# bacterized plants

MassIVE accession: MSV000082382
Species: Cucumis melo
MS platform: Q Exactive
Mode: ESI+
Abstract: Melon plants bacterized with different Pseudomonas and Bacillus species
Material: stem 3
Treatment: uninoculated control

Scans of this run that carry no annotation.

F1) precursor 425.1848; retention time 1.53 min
(425.1805; 100.00)
(107.0491; 30.52)
(157.0472; 18.52)
(185.0420; 5.13)
(309.0959; 2.68)
(319.1013; 1.11)
(129.0315; 0.80)

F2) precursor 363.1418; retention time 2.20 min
(363.1420; 100.00)
(102.0912; 17.48)

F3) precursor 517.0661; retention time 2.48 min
(387.0390; 100.00)
(369.0286; 81.30)
(399.0394; 21.91)
(411.0408; 14.66)
(405.0497; 12.73)
(429.0501; 10.08)
(489.0703; 9.14)
(351.0176; 9.09)
(381.0280; 8.87)
(140.0679; 7.14)
(417.0478; 5.36)
(207.0653; 3.45)
(393.0287; 3.34)
(471.0655; 3.31)
(386.9889; 3.17)
(355.0469; 3.08)
(206.0306; 2.11)

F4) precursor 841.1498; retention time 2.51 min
(387.0390; 100.00)
(369.0284; 88.72)
(393.0268; 33.96)
(399.0372; 32.20)
(795.1435; 20.28)
(411.0390; 8.97)
(351.0185; 7.98)
(489.0706; 7.36)
(471.0629; 6.32)
(675.0999; 6.09)
(405.0498; 6.05)
(381.0290; 5.79)
(693.1149; 5.37)
(92.0471; 4.59)
(408.2975; 4.42)
(429.3715; 4.10)
(102.8941; 4.06)
(227.9814; 4.02)
(101.9991; 3.96)
(230.1058; 3.93)
(357.3873; 3.83)

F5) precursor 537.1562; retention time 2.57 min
(324.0758; 100.00)
(306.0642; 70.95)
(84.0810; 31.10)
(417.1327; 24.44)
(278.0709; 23.10)
(137.0600; 19.56)
(151.0387; 11.17)
(301.1180; 11.13)
(537.1535; 10.75)
(435.1470; 10.05)
(444.0970; 8.83)
(288.0602; 8.61)
(371.1296; 7.93)
(296.0820; 6.29)
(189.0909; 5.94)
(408.0768; 5.40)
(366.0421; 5.10)
(114.9402; 5.01)
(357.1322; 4.93)

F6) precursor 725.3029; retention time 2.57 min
(194.0812; 100.00)
(204.0657; 98.10)
(212.0918; 91.50)
(182.0812; 26.83)
(152.0708; 18.97)
(166.0864; 14.84)
(301.1176; 13.79)
(172.0396; 13.54)
(325.1174; 13.51)
(357.1451; 13.20)
(333.1447; 9.81)
(319.1295; 9.47)
(315.1340; 5.87)
(283.1072; 5.33)
(259.1082; 4.48)
(200.0919; 2.03)

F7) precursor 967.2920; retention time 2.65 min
(177.0546; 100.00)
(313.0701; 39.36)
(145.0285; 36.35)
(283.0596; 24.43)
(337.0708; 19.10)
(415.1002; 10.86)
(433.1130; 9.87)
(367.0797; 9.81)
(397.0907; 8.90)
(201.0547; 8.13)
(379.0807; 7.62)
(179.0702; 6.20)
(325.1073; 5.69)
(355.1176; 5.25)
(175.0385; 5.07)
(117.0334; 5.00)
(309.0761; 2.64)
(149.0598; 2.62)
(323.0914; 2.59)
(337.1064; 2.50)
(349.0705; 2.38)
(147.0443; 2.34)
(271.0608; 2.34)
(321.0969; 2.24)
(137.0598; 2.12)

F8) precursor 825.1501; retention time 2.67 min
(387.0383; 100.00)
(369.0284; 74.61)
(393.0282; 34.59)
(779.1506; 33.08)
(411.0404; 24.63)
(399.0390; 21.25)
(381.0283; 9.35)
(351.0171; 8.77)
(641.0990; 8.14)
(366.9905; 8.05)
(569.1633; 6.60)
(611.4348; 6.43)
(371.0479; 6.31)
(696.7620; 6.23)
(363.1276; 5.74)

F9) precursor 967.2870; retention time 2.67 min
(177.0547; 100.00)
(313.0699; 38.21)
(145.0285; 33.72)
(337.0712; 20.61)
(283.0591; 20.42)
(433.1118; 10.01)
(367.0827; 7.45)
(415.1027; 4.71)
(379.0825; 4.34)
(201.0546; 4.10)
(323.0923; 4.05)
(295.0591; 3.65)
(325.1067; 3.58)
(117.0338; 3.41)
(397.0942; 2.69)
(119.0489; 2.43)
(321.0966; 2.31)
(175.0393; 2.25)
(271.0586; 2.11)

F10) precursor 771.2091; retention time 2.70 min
(177.0546; 100.00)
(313.0701; 31.71)
(145.0284; 23.46)
(283.0601; 21.31)
(337.0714; 15.33)
(415.1007; 10.29)
(433.1125; 8.17)
(321.0974; 7.81)
(367.0807; 7.14)
(379.0810; 6.73)
(361.0711; 4.31)
(117.0336; 3.99)
(397.0929; 3.62)
(212.0919; 3.39)
(309.0756; 3.34)
(373.1386; 3.21)
(81.0339; 3.15)

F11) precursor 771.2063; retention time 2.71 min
(177.0546; 100.00)
(313.0706; 37.57)
(145.0283; 21.81)
(337.0705; 16.94)
(283.0598; 16.21)
(433.1131; 11.22)
(367.0815; 9.36)
(415.1014; 7.93)
(379.0811; 7.67)
(321.0962; 6.38)
(397.0930; 5.01)
(295.0599; 3.10)
(309.0747; 2.97)
(371.1232; 2.80)
(361.0710; 2.63)
(194.0817; 2.59)
(117.0334; 2.49)
(182.0811; 2.49)
(373.1399; 2.29)
(349.0692; 2.21)
(339.1064; 2.05)
(323.0953; 2.04)

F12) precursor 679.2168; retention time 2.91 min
(313.0704; 100.00)
(283.0598; 43.41)
(337.0708; 37.65)
(373.1402; 30.37)
(433.1129; 21.20)
(367.0815; 19.65)
(415.1025; 18.59)
(379.0819; 16.15)
(397.0903; 9.31)
(271.0593; 8.55)
(309.0764; 8.38)
(313.1167; 7.82)
(361.0705; 5.98)
(349.0705; 5.75)
(323.0918; 5.24)
(295.0599; 5.10)
(341.1126; 4.63)
(81.0338; 4.59)
(229.1075; 4.57)
(127.0392; 2.82)
(109.0286; 2.19)
(97.0283; 2.18)

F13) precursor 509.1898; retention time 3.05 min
(463.1849; 100.00)
(349.1536; 50.39)
(331.1426; 29.98)
(219.0178; 14.75)
(237.0276; 10.64)
(98.9754; 9.79)
(158.9962; 7.99)
(143.0014; 4.00)
(170.9965; 3.88)
(177.0072; 3.25)

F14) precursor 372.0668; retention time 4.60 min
(98.9842; 100.00)
(174.9924; 34.55)
(251.0000; 24.32)
(327.0069; 6.04)
(262.8636; 3.31)
(310.3771; 3.11)

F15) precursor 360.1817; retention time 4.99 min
(149.0599; 100.00)
(150.0632; 69.09)
(105.0336; 22.45)
(106.0370; 7.04)

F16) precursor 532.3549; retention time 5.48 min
(377.1783; 100.00)
(376.1758; 76.56)
(433.2414; 61.77)
(489.3043; 50.34)
(320.1126; 41.53)
(375.1727; 34.86)
(321.1149; 32.25)
(432.2377; 24.73)
(319.1094; 22.63)
(264.0499; 16.37)
(263.0470; 15.49)
(265.0533; 10.39)
(431.2352; 9.70)
(487.2967; 7.89)
(488.2994; 5.38)

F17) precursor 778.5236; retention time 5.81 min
(589.4468; 100.00)
(277.1793; 65.92)
(137.0598; 45.80)
(295.1914; 23.29)
(621.4738; 19.79)
(184.0736; 10.08)
(111.0438; 9.19)
(231.1748; 8.53)
(81.0701; 7.35)
(249.1853; 7.26)
(161.0961; 6.79)
(351.2138; 4.72)
(394.6732; 4.71)
(159.1176; 4.51)
(521.4699; 4.50)
(237.2708; 4.25)
(114.9134; 4.23)
(334.7435; 4.05)
(188.0735; 3.80)
(260.0558; 3.70)

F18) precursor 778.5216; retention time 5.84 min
(589.4471; 100.00)
(277.1795; 91.11)
(137.0600; 63.62)
(621.4727; 27.12)
(184.0732; 24.61)
(231.1741; 21.45)
(203.1794; 19.17)
(295.1909; 19.04)
(249.1841; 10.41)
(147.1163; 7.90)
(700.3829; 5.98)
(512.3483; 5.27)
(458.4601; 5.12)
(443.7171; 4.77)
(152.0580; 4.64)
(581.0667; 4.59)
(201.9087; 4.31)

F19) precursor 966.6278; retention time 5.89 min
(237.1125; 100.00)
(293.1747; 41.58)
(209.1175; 34.57)
(219.1740; 23.88)
(527.3018; 4.31)
(181.0501; 4.11)
(191.1084; 3.76)
(237.0889; 3.75)
(725.8004; 3.74)
(312.9249; 3.31)
(104.1290; 3.24)
(96.0301; 2.98)

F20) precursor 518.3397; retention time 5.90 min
(375.1723; 100.00)
(431.2350; 46.88)
(319.1095; 41.63)
(487.2973; 29.05)
(263.0466; 21.14)
(518.3387; 8.89)
(375.2213; 3.12)
(370.3994; 2.66)
(282.7324; 2.19)

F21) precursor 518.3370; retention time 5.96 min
(375.1725; 100.00)
(319.1093; 40.16)
(431.2343; 37.35)
(487.2988; 26.42)
(263.0471; 16.59)
(361.1940; 2.75)
(518.3413; 2.07)

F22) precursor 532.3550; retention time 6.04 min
(375.1718; 100.00)
(319.1097; 48.80)
(431.2332; 47.00)
(532.3551; 31.25)
(487.2947; 29.32)
(263.0467; 20.01)
(319.1464; 3.40)

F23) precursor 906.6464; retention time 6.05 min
(233.1904; 100.00)
(177.1277; 66.02)
(121.0649; 13.27)
(638.1507; 3.49)
(477.4097; 2.81)
(886.8374; 2.81)
(104.8917; 2.78)
(428.8239; 2.62)
(97.8707; 2.21)

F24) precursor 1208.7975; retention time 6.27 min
(257.1536; 100.00)
(201.0909; 60.79)
(219.1744; 19.36)
(259.1690; 17.96)
(159.0804; 11.38)
(215.1433; 8.90)
(163.1120; 5.08)

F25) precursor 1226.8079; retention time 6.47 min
(237.1122; 100.00)
(209.1172; 48.44)
(293.1737; 34.35)
(219.1749; 32.54)
(181.0492; 12.15)
(191.1064; 9.69)
(163.1119; 4.78)
(265.1791; 3.61)
(259.1674; 2.91)
(219.1021; 2.90)
(1097.5067; 2.89)
(1161.3411; 2.84)
(735.6406; 2.76)
(369.1850; 2.40)
(153.0545; 2.21)
(241.9321; 2.20)

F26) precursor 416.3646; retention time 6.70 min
(151.0754; 100.00)
(416.3648; 93.21)
(191.1065; 28.10)
(150.0676; 25.44)
(152.0832; 8.56)
(177.0908; 5.22)
(164.0833; 4.22)
(205.1224; 3.04)
(123.0806; 2.78)
(122.0726; 2.18)
(135.0805; 2.02)

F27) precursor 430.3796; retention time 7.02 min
(165.0911; 100.00)
(430.3802; 97.22)
(164.0831; 46.51)
(205.1222; 14.90)
(166.0944; 4.83)
(136.0885; 4.12)
(208.1469; 2.35)
(177.0909; 2.23)

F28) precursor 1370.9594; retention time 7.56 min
(495.2661; 100.00)
(664.4583; 53.81)
(663.4545; 52.93)
(496.2694; 51.32)
(551.3283; 48.14)
(607.3914; 42.53)
(439.2031; 40.84)
(608.3943; 34.40)
(552.3322; 32.23)
(440.2068; 15.88)
(383.1420; 15.00)
(384.1429; 5.49)
(708.5084; 2.76)

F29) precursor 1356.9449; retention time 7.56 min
(495.2663; 100.00)
(663.4543; 68.60)
(607.3920; 54.59)
(439.2036; 48.80)
(551.3275; 43.29)
(383.1427; 16.80)
(1180.7030; 3.19)
(1146.8799; 3.06)
(738.9324; 2.89)
(385.0171; 2.85)
(510.8141; 2.71)
(897.0693; 2.67)
(789.0203; 2.57)
(392.6590; 2.33)
(162.1929; 2.20)

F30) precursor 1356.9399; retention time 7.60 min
(495.2658; 100.00)
(663.4542; 94.73)
(551.3275; 59.08)
(607.3904; 56.40)
(439.2033; 44.73)
(383.1412; 19.82)
(612.6951; 4.51)
(1192.0670; 4.46)
(694.5009; 4.03)
(338.2033; 3.91)
(246.8873; 3.57)
(94.9647; 3.56)
